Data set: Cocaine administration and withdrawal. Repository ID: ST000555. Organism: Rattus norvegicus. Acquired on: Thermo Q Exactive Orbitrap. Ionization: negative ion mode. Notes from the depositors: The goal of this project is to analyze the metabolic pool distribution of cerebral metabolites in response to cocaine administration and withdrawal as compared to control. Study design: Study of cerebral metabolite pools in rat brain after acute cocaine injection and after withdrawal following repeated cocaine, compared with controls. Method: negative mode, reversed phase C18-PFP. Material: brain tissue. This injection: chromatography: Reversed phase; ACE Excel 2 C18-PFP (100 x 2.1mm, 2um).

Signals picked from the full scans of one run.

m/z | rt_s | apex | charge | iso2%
557.4 | 129 | 7.0e3 | 1 | -
579.2 | 129 | 6.0e3 | - | -
968.3 | 129 | 5.3e3 | - | -
796.0 | 130 | 3.4e4 | 1 | -
454.2 | 130 | 1.8e4 | - | -
797.9 | 130 | 1.4e4 | - | -
921.7 | 130 | 1.1e4 | - | -
529.3 | 130 | 9.0e3 | - | -
751.3 | 130 | 8.5e3 | - | -
394.1 | 130 | 8.0e3 | - | -
372.2 | 130 | 7.1e3 | - | -
953.0 | 130 | 6.3e3 | 1 | -
681.2 | 130 | 6.0e3 | - | -
969.1 | 130 | 5.6e3 | - | -
819.8 | 130 | 5.2e3 | - | -
603.8 | 130 | 3.5e4 | - | -
727.1 | 130 | 1.6e4 | - | -
795.1 | 130 | 1.6e4 | - | -
879.3 | 130 | 1.4e4 | 1 | -
577.1 | 130 | 1.2e4 | 1 | -
568.1 | 130 | 1.1e4 | - | -
588.1 | 130 | 9.4e3 | - | -
267.2 | 130 | 8.9e3 | - | -
522.3 | 130 | 7.9e3 | - | -
798.6 | 130 | 7.1e3 | - | -
881.0 | 130 | 7.1e3 | - | -
306.2 | 130 | 7.1e3 | - | -
673.2 | 130 | 6.1e3 | - | -
315.2 | 130 | 5.4e3 | - | -
692.9 | 130 | 5.2e3 | - | -
561.0 | 131 | 3.4e4 | 1 | -
647.3 | 131 | 3.0e4 | - | -
730.8 | 131 | 2.3e4 | - | -
275.1 | 131 | 2.3e4 | 1 | -
860.3 | 131 | 2.1e4 | - | -
438.2 | 131 | 1.9e4 | - | -
563.2 | 131 | 1.5e4 | - | -
253.1 | 131 | 1.5e4 | - | -
455.2 | 131 | 1.2e4 | - | -
907.8 | 131 | 1.1e4 | - | -
